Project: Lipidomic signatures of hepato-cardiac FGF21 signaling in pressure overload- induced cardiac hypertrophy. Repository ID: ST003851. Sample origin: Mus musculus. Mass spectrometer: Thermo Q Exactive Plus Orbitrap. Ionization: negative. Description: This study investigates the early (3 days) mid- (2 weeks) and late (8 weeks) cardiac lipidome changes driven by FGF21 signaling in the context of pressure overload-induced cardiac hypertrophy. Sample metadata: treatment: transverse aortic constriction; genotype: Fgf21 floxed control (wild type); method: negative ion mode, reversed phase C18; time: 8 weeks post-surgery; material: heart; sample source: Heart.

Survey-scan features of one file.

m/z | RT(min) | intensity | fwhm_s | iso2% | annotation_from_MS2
258.9007 | 0.23 | 4.2e5 | 21 | - |
199.8501 | 0.32 | 7.7e5 | 11 | - |
199.8501 | 0.38 | 8.0e5 | 7 | - |
199.8501 | 0.49 | 6.9e5 | 3 | - |
176.8577 | 0.52 | 1.7e6 | 6 | - |
180.8583 | 0.53 | 4.3e6 | 5 | - |
174.8597 | 0.53 | 3.1e6 | 5 | - |
178.8576 | 0.53 | 3.0e6 | 5 | - |
177.8588 | 0.53 | 3.0e6 | 5 | - |
212.8484 | 0.53 | 2.6e6 | 5 | - |
234.8194 | 0.53 | 2.4e6 | 7 | - |
182.0116 | 0.53 | 2.2e6 | 3 | - |
209.8489 | 0.53 | 1.9e6 | 5 | - |
179.8589 | 0.53 | 1.8e6 | 5 | - |
210.8477 | 0.53 | 1.8e6 | 5 | - |
182.8603 | 0.53 | 1.6e6 | 5 | - |
150.8882 | 0.53 | 1.6e6 | 7 | - |
182.8555 | 0.53 | 1.5e6 | 5 | - |
206.8498 | 0.53 | 1.4e6 | 5 | - |
214.8505 | 0.53 | 1.0e6 | 5 | - |
211.8490 | 0.53 | 1.0e6 | 7 | - |
208.8480 | 0.53 | 9.7e5 | 7 | - |
179.8559 | 0.53 | 9.5e5 | 5 | - |
180.8551 | 0.53 | 8.7e5 | 5 | - |
212.8450 | 0.53 | 5.8e5 | 7 | - |
152.8853 | 0.53 | 5.8e5 | 7 | - |
178.8554 | 0.53 | 5.8e5 | 5 | - |
211.8461 | 0.53 | 5.6e5 | 7 | - |
181.8560 | 0.53 | 5.6e5 | 5 | - |
184.8575 | 0.53 | 5.4e5 | 5 | - |
168.8350 | 0.53 | 4.7e5 | 7 | - |
180.9719 | 0.56 | 1.7e6 | 7 | - |
204.9395 | 0.56 | 1.2e6 | 12 | - |
198.9408 | 0.56 | 6.7e5 | 6 | - |
202.9387 | 0.56 | 6.7e5 | 11 | - |
201.9399 | 0.56 | 6.5e5 | 11 | - |
172.9567 | 0.56 | 5.5e5 | 6 | - |
154.9461 | 0.56 | 5.2e5 | 6 | - |
206.9416 | 0.56 | 4.3e5 | 12 | - |
162.8921 | 0.60 | 1.8e6 | 15 | - |
241.1191 | 0.60 | 1.3e6 | 6 | - |
159.8926 | 0.60 | 1.3e6 | 10 | - |
160.8914 | 0.60 | 1.2e6 | 8 | - |
161.8927 | 0.60 | 7.7e5 | 8 | - |
164.8942 | 0.60 | 7.3e5 | 12 | - |
158.8918 | 0.60 | 7.0e5 | 8 | - |
177.0008 | 0.60 | 7.0e5 | 6 | - |
225.1238 | 0.66 | 8.1e7 | 5 | - | C11H17N2O3-
158.9743 | 0.66 | 5.4e6 | 11 | 11 |
158.9771 | 0.66 | 4.3e6 | 8 | 14 |
200.8579 | 0.66 | 3.7e6 | 36 | - |
242.9056 | 0.66 | 1.8e6 | 40 | - |
190.8873 | 0.66 | 1.7e6 | 12 | - |
156.8935 | 0.66 | 1.2e6 | 12 | - |
272.9591 | 0.66 | 1.2e6 | 7 | 17 |
188.8865 | 0.66 | 1.1e6 | 10 | - |
187.8877 | 0.66 | 9.2e5 | 23 | - |
201.8581 | 0.66 | 8.6e5 | 36 | - |
161.8843 | 0.66 | 7.9e5 | 13 | - |
184.8886 | 0.66 | 7.9e5 | 12 | - |
222.8776 | 0.66 | 7.5e5 | 22 | - |
159.9779 | 0.66 | 6.6e5 | 8 | - |
258.9007 | 0.66 | 6.3e5 | 36 | - |
186.8869 | 0.66 | 6.2e5 | 12 | - |
226.1211 | 0.66 | 6.1e5 | 5 | - |
192.8894 | 0.66 | 6.1e5 | 22 | - |
159.9743 | 0.66 | 6.1e5 | 11 | - |
189.8879 | 0.66 | 5.4e5 | 16 | - |
340.9404 | 0.66 | 5.4e5 | 9 | - |
219.8778 | 0.66 | 5.2e5 | 8 | - |
160.9342 | 0.66 | 5.2e5 | 7 | - |
155.8857 | 0.66 | 5.1e5 | 12 | - |
356.9147 | 0.66 | 5.1e5 | 9 | - |
159.8836 | 0.66 | 4.4e5 | 21 | - |
198.8635 | 0.66 | 4.2e5 | 36 | - |
227.1279 | 0.70 | 4.5e5 | 5 | - |
199.8501 | 0.72 | 9.6e5 | 13 | - |
265.1478 | 0.72 | 5.0e5 | 6 | - |
309.1710 | 0.74 | 6.4e5 | 5 | - |
293.1759 | 0.75 | 4.2e7 | 4 | - |
236.1050 | 0.75 | 1.1e7 | 4 | - |
221.1540 | 0.75 | 5.3e6 | 4 | - |
297.1528 | 0.75 | 4.3e6 | 4 | 4 |
431.1843 | 0.75 | 4.0e6 | 4 | - |
239.1285 | 0.75 | 1.2e6 | 5 | - |
195.1380 | 0.75 | 1.1e6 | 5 | - |
409.0964 | 0.75 | 8.9e5 | 4 | - |
220.1464 | 0.75 | 8.1e5 | 4 | - |
393.1016 | 0.75 | 7.5e5 | 4 | - |
240.8248 | 0.75 | 5.7e5 | 12 | 10 |
244.8228 | 0.77 | 6.1e5 | 37 | - |
239.0670 | 0.77 | 5.1e5 | 4 | - |
325.1845 | 0.80 | 1.9e6 | 5 | - |
666.0603 | 0.81 | 1.2e6 | 4 | 10 |
242.8232 | 0.81 | 4.3e5 | 36 | - |
311.1689 | 0.82 | 5.7e6 | 4 | 5 |
311.1640 | 0.82 | 7.2e5 | 4 | 37 |
188.8866 | 0.82 | 5.3e5 | 24 | - |
160.8914 | 0.84 | 6.2e5 | 56 | - |
246.8236 | 0.85 | 8.8e5 | 37 | - |
243.8239 | 0.85 | 6.3e5 | 37 | - |
240.8249 | 0.85 | 5.8e5 | 25 | - |
336.8561 | 0.85 | 5.6e5 | 35 | - |
325.1846 | 0.90 | 5.7e6 | 5 | 4 |
612.3310 | 0.92 | 7.5e6 | 4 | 6 | LPC 22:6, C30H50NO7P [M+HCOO]-
508.2679 | 0.94 | 1.1e7 | 5 | 3 |
524.2782 | 0.95 | 7.1e6 | 5 | 4 | LPE 22:6, C27H44NO7P [M-H]-
588.3310 | 0.97 | 2.7e6 | 5 | 6 | LPC 20:4, C28H50NO7P [M+HCOO]-
552.2736 | 0.98 | 1.2e6 | 4 | 5 |
538.3152 | 0.98 | 4.5e5 | 5 | - |
564.3308 | 1.00 | 1.3e7 | 7 | 5 | LPC 18:2, C26H50NO7P [M+HCOO]-
500.2786 | 1.00 | 7.7e5 | 4 | - |
614.3468 | 1.00 | 4.9e5 | 3 | - | LPC 22:5, C30H52NO7P [M+HCOO]-
339.2002 | 1.02 | 3.7e6 | 5 | 4 |
476.2784 | 1.03 | 1.1e6 | 4 | - | LPE 18:2, C23H44NO7P [M-H]-
243.8991 | 1.06 | 5.9e5 | 16 | - |
156.8936 | 1.06 | 4.9e5 | 9 | - |
590.3469 | 1.08 | 4.8e5 | 6 | - | LPC 20:3, C28H52NO7P [M+HCOO]-
244.8969 | 1.09 | 4.5e5 | 25 | - |
464.2779 | 1.15 | 2.7e7 | 4 | 3 |
540.3305 | 1.23 | 6.3e7 | 4 | 4 |
480.3096 | 1.23 | 1.7e6 | 4 | - |
1035.6639 | 1.23 | 1.2e6 | 4 | - |
654.3087 | 1.23 | 4.3e5 | 5 | - |
566.3466 | 1.28 | 3.8e6 | 9 | 5 | LPC 18:1, C26H52NO7P [M+HCOO]-
452.2786 | 1.28 | 2.8e6 | 5 | 3 | LPE 16:0, C21H44NO7P [M-H]-
240.8250 | 1.32 | 5.3e5 | 26 | - |
156.8936 | 1.32 | 5.2e5 | 144 | - |
246.8236 | 1.33 | 8.7e5 | 25 | - |
243.8240 | 1.33 | 5.7e5 | 26 | - |
390.2690 | 1.33 | 4.4e5 | 3 | - |
333.8565 | 1.33 | 4.1e5 | 25 | - |
478.2941 | 1.35 | 5.8e5 | 4 | - | LPE 18:1, C23H46NO7P [M-H]-
554.3466 | 1.43 | 2.5e6 | 4 | 4 |
244.8228 | 1.43 | 5.9e5 | 26 | - |
336.8562 | 1.43 | 5.1e5 | 25 | - |
436.2837 | 1.46 | 7.2e5 | 5 | - |
244.8970 | 1.55 | 7.1e5 | 25 | - |
568.3619 | 1.70 | 4.6e7 | 5 | 5 |
508.3408 | 1.70 | 9.8e5 | 5 | - | C25H51NO7P-
1091.7263 | 1.70 | 6.7e5 | 4 | 21 |
480.3096 | 1.79 | 4.5e6 | 5 | 3 |
325.1847 | 1.92 | 1.0e6 | 34 | - | C18H29O3S-
199.8501 | 1.92 | 9.9e5 | 45 | - |
507.1495 | 1.92 | 4.5e5 | 4 | 36 |
582.3781 | 2.04 | 8.3e5 | 5 | 5 | LPC 19:0, C27H56NO7P [M+HCOO]-
464.3147 | 2.08 | 5.7e5 | 5 | - |
465.3044 | 2.43 | 6.9e5 | 5 | 5 |
188.8866 | 2.43 | 4.7e5 | 97 | - |
596.3937 | 2.46 | 1.0e6 | 6 | 6 | LPC 20:0, C28H58NO7P [M+HCOO]-
441.2035 | 2.63 | 4.8e5 | 5 | - |
358.1777 | 2.68 | 5.8e5 | 4 | - |
242.9057 | 2.77 | 3.3e6 | 8 | 5 |
198.8635 | 2.77 | 6.2e5 | 7 | - |
200.8580 | 2.81 | 5.8e6 | 7 | - |
158.9742 | 2.81 | 3.4e6 | 8 | 2 |
535.1812 | 2.81 | 3.0e6 | 5 | 38 |
473.2213 | 2.81 | 2.4e6 | 5 | - |
532.1819 | 2.81 | 2.3e6 | 5 | - |
533.1802 | 2.81 | 1.9e6 | 5 | - |
457.2267 | 2.81 | 1.9e6 | 5 | - |
529.1827 | 2.81 | 1.8e6 | 5 | 57 |
325.1847 | 2.81 | 1.6e6 | 100 | 7 | C18H29O3S-
199.8502 | 2.81 | 1.5e6 | 14 | - |
534.1822 | 2.81 | 1.5e6 | 5 | - |
201.8581 | 2.81 | 1.4e6 | 7 | - |
150.8883 | 2.81 | 9.1e5 | 6 | - |
258.9008 | 2.81 | 8.0e5 | 8 | - |
243.9057 | 2.81 | 6.9e5 | 8 | - |
216.8531 | 2.81 | 5.8e5 | 8 | - |
161.8844 | 2.81 | 4.5e5 | 200 | - |
188.8866 | 3.15 | 4.4e5 | 56 | - |
199.8502 | 3.16 | 7.3e5 | 6 | - |
217.8776 | 3.17 | 4.9e5 | 117 | - |
198.9034 | 3.25 | 8.8e5 | 90 | - |
199.8502 | 3.26 | 6.9e5 | 4 | - |
244.8970 | 3.29 | 2.2e6 | 101 | - |
865.5035 | 3.38 | 3.0e6 | 5 | 17 |
199.8502 | 3.39 | 6.9e5 | 5 | - |
841.5034 | 3.54 | 5.6e5 | 5 | 14 | C48H75O10P [M-H]-
867.5193 | 3.59 | 5.2e5 | 5 | 16 |
245.8945 | 3.63 | 1.2e6 | 102 | - |
817.5035 | 3.65 | 3.9e6 | 4 | 13 | PG 40:8, C46H75O10P [M-H]-
243.8992 | 3.65 | 3.0e6 | 103 | - |
187.8877 | 3.76 | 4.4e5 | 77 | - |
188.8866 | 3.84 | 4.5e5 | 11 | - |
793.5034 | 3.84 | 4.0e5 | 4 | 15 | PG 38:6, C44H75O10P [M-H]-
199.8502 | 3.85 | 8.0e5 | 5 | - |
769.5032 | 3.96 | 1.8e6 | 5 | 13 | PG 36:4, C42H75O10P [M-H]-
199.8502 | 3.97 | 8.6e5 | 7 | - |
244.8229 | 3.97 | 8.0e5 | 123 | - |
159.8926 | 3.99 | 6.1e5 | 218 | - |
156.8936 | 3.99 | 5.7e5 | 65 | - |
242.8233 | 3.99 | 4.6e5 | 125 | - |
248.8256 | 3.99 | 4.3e5 | 123 | - |
240.8250 | 4.03 | 6.9e5 | 122 | - |
188.8866 | 4.03 | 4.6e5 | 7 | - |
245.8241 | 4.13 | 4.5e5 | 122 | - |
188.8866 | 4.15 | 4.2e5 | 5 | - |
199.8501 | 4.19 | 7.7e5 | 10 | - |
872.5455 | 4.20 | 2.2e6 | 6 | 16 | C48H78NO8P [M+HCOO]-
808.4930 | 4.24 | 4.6e5 | 5 | 14 |
857.5191 | 4.26 | 6.2e5 | 5 | 15 | PI 36:4, C45H79O13P [M-H]-
819.5190 | 4.31 | 9.3e5 | 6 | 13 | PG 40:7, C46H77O10P [M-H]-
188.8866 | 4.34 | 4.3e5 | 22 | - |
246.8236 | 4.35 | 1.1e6 | 123 | - |
325.1847 | 4.35 | 1.1e6 | 68 | - | C18H29O3S-
199.8501 | 4.35 | 8.7e5 | 6 | - |
243.8240 | 4.35 | 7.9e5 | 125 | - |
336.8562 | 4.35 | 6.1e5 | 124 | - |
334.8555 | 4.35 | 4.2e5 | 125 | - |
784.4931 | 4.44 | 6.7e6 | 5 | 12 | PE 40:9, C45H72NO8P [M-H]-
922.5615 | 4.44 | 2.5e6 | 6 | 16 | PC 44:12, C52H80NO8P [M+HCOO]-
844.5140 | 4.44 | 6.5e5 | 7 | - | C47H75NO10P-
798.5297 | 4.44 | 5.7e5 | 7 | 13 |
848.5454 | 4.47 | 2.3e6 | 7 | 15 | PC 38:7, C46H78NO8P [M+HCOO]-
199.8501 | 4.47 | 8.4e5 | 24 | - |
719.5352 | 4.50 | 4.7e5 | 6 | 11 | SM 32:1;O2, C37H75N2O6P [M+HCOO]-
881.5195 | 4.56 | 1.2e6 | 5 | 16 | PI 38:6, C47H79O13P [M-H]-
822.5301 | 4.57 | 2.3e6 | 6 | - | PC 36:6, C44H76NO8P [M+HCOO]-
769.5033 | 4.61 | 5.6e5 | 6 | 14 | PG 36:4, C42H75O10P [M-H]-
824.5460 | 4.64 | 7.2e6 | 6 | 13 |
158.9742 | 4.64 | 1.5e6 | 104 | - |
834.5090 | 4.67 | 1.5e6 | 6 | 14 | PE 44:12, C49H74NO8P [M-H]-
745.5511 | 4.69 | 2.4e6 | 6 | 9 | SM 34:2;O2, C39H77N2O6P [M+HCOO]-
898.5615 | 4.71 | 2.3e6 | 5 | 16 | PC 42:10, C50H80NO8P [M+HCOO]-
771.5189 | 4.72 | 7.3e5 | 7 | 15 |
760.4929 | 4.74 | 7.3e5 | 7 | 12 | PE 38:7, C43H72NO8P [M-H]-
810.5090 | 4.74 | 4.6e5 | 6 | 13 | PE 42:10, C47H74NO8P [M-H]-
156.8936 | 4.77 | 4.9e5 | 10 | - |
848.5455 | 4.78 | 4.8e6 | 11 | 12 | PC 38:7, C46H78NO8P [M+HCOO]-
924.5774 | 4.81 | 4.8e5 | 7 | 18 |
734.4774 | 4.84 | 8.3e5 | 5 | - | PE 36:6, C41H70NO8P [M-H]-
857.5193 | 4.85 | 3.6e6 | 5 | 15 |
736.4931 | 4.91 | 8.2e5 | 6 | 14 |
159.8926 | 4.91 | 5.5e5 | 6 | - |
793.5030 | 4.91 | 4.0e5 | 7 | - | PG 38:6, C44H75O10P [M-H]-
187.8877 | 4.94 | 4.7e5 | 47 | - |
768.4975 | 4.94 | 4.2e5 | 7 | - |
874.5610 | 4.96 | 6.1e7 | 7 | 17 |
190.8873 | 4.96 | 7.1e5 | 238 | - |
159.8926 | 4.96 | 6.5e5 | 19 | - |
160.8914 | 4.96 | 6.5e5 | 204 | - |
204.9395 | 4.98 | 5.7e5 | 50 | - |
814.5397 | 4.98 | 5.3e5 | 7 | 14 | C47H77NO8P-
760.4926 | 4.99 | 4.2e6 | 7 | 12 | PE 38:7, C43H72NO8P [M-H]-
883.5343 | 4.99 | 1.4e6 | 7 | 15 |
810.5085 | 4.99 | 1.3e6 | 7 | 15 | PE 42:10, C47H74NO8P [M-H]-
156.8935 | 4.99 | 6.5e5 | 21 | - |
172.0967 | 5.02 | 4.3e5 | 106 | - |
833.5192 | 5.03 | 1.8e6 | 6 | 12 | PI 34:2, C43H79O13P [M-H]-
774.5295 | 5.06 | 1.6e6 | 8 | 13 | PC 32:2, C40H76NO8P [M+HCOO]-
848.5454 | 5.08 | 1.1e6 | 8 | - |
836.5243 | 5.10 | 5.3e5 | 6 | 18 | C49H76NO8P [M-H]-
244.8969 | 5.13 | 5.1e5 | 8 | - |
733.5510 | 5.14 | 1.5e6 | 7 | 10 | SM 33:1;O2, C38H77N2O6P [M+HCOO]-
243.8991 | 5.16 | 1.1e6 | 9 | 38 |
859.5350 | 5.17 | 1.9e6 | 5 | 11 |
200.8579 | 5.17 | 1.4e6 | 13 | - |
242.9056 | 5.17 | 6.5e5 | 10 | - |
199.8501 | 5.17 | 4.3e5 | 10 | - |
243.8239 | 5.17 | 4.1e5 | 14 | - |
836.5452 | 5.18 | 3.6e6 | 7 | 13 |
246.8236 | 5.18 | 5.7e5 | 12 | - |
190.8873 | 5.19 | 5.8e5 | 16 | - |
820.5141 | 5.21 | 2.8e6 | 8 | 14 |
158.0810 | 5.24 | 4.1e5 | 26 | - |
180.8584 | 5.26 | 6.4e5 | 7 | - |
178.8576 | 5.26 | 4.1e5 | 6 | - |
786.5088 | 5.27 | 5.5e7 | 7 | 13 |
886.4338 | 5.27 | 2.1e6 | 5 | 16 |
964.3892 | 5.27 | 6.1e5 | 6 | 32 |
935.4379 | 5.27 | 5.5e5 | 9 | 22 |
962.3891 | 5.27 | 4.9e5 | 5 | - |
850.5609 | 5.30 | 1.1e7 | 8 | 15 | PC 38:6, C46H80NO8P [M+HCOO]-
900.5768 | 5.30 | 5.0e5 | 8 | 14 |
883.5348 | 5.30 | 4.1e5 | 7 | - |
824.5455 | 5.33 | 2.7e6 | 9 | - | PC 36:5, C44H78NO8P [M+HCOO]-
800.5453 | 5.35 | 4.1e6 | 19 | 12 | PC 34:3, C42H78NO8P [M+HCOO]-
846.5296 | 5.35 | 1.1e6 | 9 | - |
736.4930 | 5.36 | 7.3e5 | 6 | 13 | PE 36:5, C41H72NO8P [M-H]-
160.8914 | 5.36 | 5.5e5 | 26 | - |
876.5770 | 5.40 | 2.2e6 | 7 | 17 | PC 40:7, C48H82NO8P [M+HCOO]-
760.4928 | 5.40 | 9.1e5 | 6 | 9 |
763.5611 | 5.40 | 5.3e5 | 7 | 11 |
862.5610 | 5.42 | 1.2e6 | 9 | 14 | PC 39:7, C47H80NO8P [M+HCOO]-
243.8991 | 5.42 | 7.5e5 | 6 | - |
246.8236 | 5.42 | 4.8e5 | 7 | - |
200.8579 | 5.43 | 1.3e6 | 7 | - |
718.4823 | 5.44 | 5.2e5 | 7 | 13 | C41H69NO7P-
745.5035 | 5.46 | 1.6e7 | 7 | 11 |
325.1846 | 5.46 | 1.1e6 | 28 | - |
242.9055 | 5.46 | 7.0e5 | 6 | - |
859.5879 | 5.46 | 5.0e5 | 50 | - |
858.5656 | 5.50 | 5.7e5 | 9 | 14 |
748.4927 | 5.53 | 8.3e5 | 7 | 13 |
156.8935 | 5.53 | 5.2e5 | 6 | - |
826.5613 | 5.54 | 3.0e7 | 9 | 14 |
871.5347 | 5.55 | 4.8e5 | 8 | 17 | PI 37:4, C46H81O13P [M-H]-
812.5454 | 5.56 | 5.5e5 | 8 | 15 |
712.4926 | 5.59 | 6.6e5 | 6 | - | C39H72NO8P [M-H]-
744.4981 | 5.61 | 4.6e5 | 6 | - |
156.8935 | 5.63 | 4.7e5 | 10 | - |
812.5246 | 5.65 | 2.3e6 | 6 | 17 | C47H76NO8P [M-H]-
762.5086 | 5.67 | 6.8e6 | 7 | 12 |
736.4930 | 5.68 | 1.2e6 | 7 | 11 | PE 36:5, C41H72NO8P [M-H]-
246.8236 | 5.69 | 6.6e5 | 11 | - |
243.8239 | 5.69 | 4.3e5 | 11 | - |
244.8969 | 5.73 | 4.4e5 | 5 | - |
788.5246 | 5.74 | 3.7e6 | 7 | - |
774.5085 | 5.74 | 2.3e6 | 8 | 12 | PE 39:7, C44H74NO8P [M-H]-
491.3416 | 5.74 | 1.8e6 | 5 | 8 |
200.8579 | 5.74 | 1.3e6 | 11 | - |
243.8991 | 5.74 | 9.5e5 | 11 | - |
242.9055 | 5.74 | 6.0e5 | 11 | - |
244.8227 | 5.74 | 4.2e5 | 11 | - |
838.5610 | 5.77 | 4.7e5 | 10 | 12 | PC 37:5, C45H80NO8P [M+HCOO]-
788.5450 | 5.78 | 2.0e6 | 5 | 8 |
156.8935 | 5.78 | 5.2e5 | 5 | - |
843.5929 | 5.79 | 4.3e5 | 42 | - |
162.8921 | 5.83 | 1.2e6 | 34 | - |
204.9395 | 5.83 | 6.5e5 | 42 | - |
747.5663 | 5.85 | 1.3e7 | 8 | 11 |
729.6156 | 5.85 | 5.0e5 | 36 | - |
202.9387 | 5.85 | 4.9e5 | 24 | - |
188.8865 | 5.88 | 9.5e5 | 14 | - |
161.8843 | 5.88 | 9.4e5 | 12 | - |
158.8917 | 5.88 | 7.5e5 | 12 | - |
222.8774 | 5.88 | 6.9e5 | 11 | - |
189.8878 | 5.88 | 5.6e5 | 14 | - |
220.8767 | 5.88 | 5.6e5 | 9 | - |
201.9398 | 5.88 | 4.9e5 | 24 | - |
158.8847 | 5.88 | 4.8e5 | 19 | - |
219.8778 | 5.88 | 4.7e5 | 9 | - |
850.5606 | 5.89 | 1.6e8 | 8 | 15 |
190.8872 | 5.89 | 1.6e6 | 10 | - |
790.5405 | 5.89 | 1.6e6 | 9 | 15 |
160.8913 | 5.89 | 1.4e6 | 10 | - |
159.8924 | 5.89 | 1.3e6 | 11 | - |
156.8934 | 5.89 | 1.1e6 | 9 | - |
187.8876 | 5.89 | 9.1e5 | 12 | - |
184.8886 | 5.89 | 8.3e5 | 13 | - |
164.8942 | 5.89 | 7.7e5 | 12 | - |
161.8927 | 5.89 | 7.4e5 | 14 | - |
192.8893 | 5.89 | 6.9e5 | 6 | - |
840.5326 | 5.89 | 4.9e5 | 9 | 35 |
738.5083 | 5.91 | 1.9e7 | 6 | 11 | PE 36:4, C41H74NO8P [M-H]-
804.5189 | 5.91 | 4.8e6 | 9 | 15 |
159.8835 | 5.91 | 5.4e5 | 15 | - |
770.5134 | 5.93 | 3.3e7 | 6 | 13 |
909.5503 | 5.93 | 3.7e6 | 6 | 17 |
158.9742 | 5.93 | 3.0e6 | 27 | - |
563.2276 | 5.93 | 2.2e6 | 5 | 34 |
560.2281 | 5.93 | 1.5e6 | 5 | - |
557.2289 | 5.93 | 1.2e6 | 5 | 58 |
867.5508 | 5.93 | 1.2e6 | 6 | 14 |
561.2264 | 5.93 | 1.1e6 | 5 | - |
562.2288 | 5.93 | 1.0e6 | 5 | - |
501.2679 | 5.93 | 9.6e5 | 5 | - |
838.4338 | 5.93 | 8.1e5 | 5 | - |
854.4285 | 5.93 | 5.6e5 | 5 | - |
964.5373 | 5.93 | 5.0e5 | 10 | 24 |
830.5350 | 5.96 | 1.8e6 | 5 | - |
870.4388 | 5.96 | 1.6e6 | 5 | 19 |
886.4334 | 5.96 | 1.3e6 | 5 | 21 |
798.5291 | 5.96 | 4.3e5 | 7 | 27 |
750.5293 | 6.03 | 1.3e6 | 7 | 10 | PC 30:0, C38H76NO8P [M+HCOO]-
876.5766 | 6.07 | 1.1e7 | 8 | 16 |
744.4979 | 6.07 | 4.6e5 | 8 | - |
814.5609 | 6.10 | 6.9e5 | 13 | - | C43H80NO8P [M+HCOO]-
156.8935 | 6.10 | 5.0e5 | 13 | - |
773.5819 | 6.15 | 8.7e5 | 7 | 11 | SM 36:2;O2, C41H81N2O6P [M+HCOO]-
200.8579 | 6.17 | 7.2e5 | 10 | - |
834.5300 | 6.20 | 2.0e7 | 9 | 15 | PS 40:6, C46H78NO10P [M-H]-
732.4980 | 6.23 | 7.3e5 | 7 | 10 |
776.5450 | 6.25 | 2.5e6 | 8 | 11 |
180.8584 | 6.25 | 4.9e5 | 12 | - |
790.7012 | 6.26 | 4.5e5 | 10 | - |
791.7074 | 6.27 | 4.5e5 | 9 | - |
892.5349 | 6.29 | 2.2e6 | 13 | 15 |
985.4750 | 6.32 | 5.9e5 | 6 | 34 |
885.5499 | 6.34 | 7.1e7 | 6 | 15 |
766.5389 | 6.34 | 4.4e5 | 8 | - |
762.5083 | 6.36 | 1.3e8 | 8 | 12 | PE 38:6, C43H74NO8P [M-H]-
826.5607 | 6.36 | 4.4e7 | 9 | 14 |
821.5346 | 6.36 | 4.7e5 | 8 | - | PG 40:6, C46H79O10P [M-H]-
862.4332 | 6.40 | 5.9e6 | 9 | 15 |
940.3886 | 6.40 | 1.4e6 | 10 | 33 |
938.3891 | 6.40 | 9.9e5 | 9 | - |
934.3895 | 6.40 | 6.5e5 | 9 | 60 |
911.5659 | 6.41 | 1.3e6 | 7 | 17 |
937.3887 | 6.41 | 7.6e5 | 10 | - |
746.5135 | 6.43 | 1.1e6 | 6 | - |
852.5761 | 6.45 | 2.0e7 | 8 | 14 | PC 38:5, C46H82NO8P [M+HCOO]-
720.4976 | 6.45 | 1.6e6 | 6 | 15 | C41H72NO7P [M-H]-
864.5763 | 6.51 | 7.5e5 | 8 | 19 |
888.4490 | 6.52 | 3.6e6 | 6 | 23 |
749.5813 | 6.52 | 1.5e6 | 7 | 11 | SM 34:0;O2, C39H81N2O6P [M+HCOO]-
966.4042 | 6.52 | 1.1e6 | 7 | 39 |
960.4049 | 6.52 | 5.6e5 | 6 | 47 |
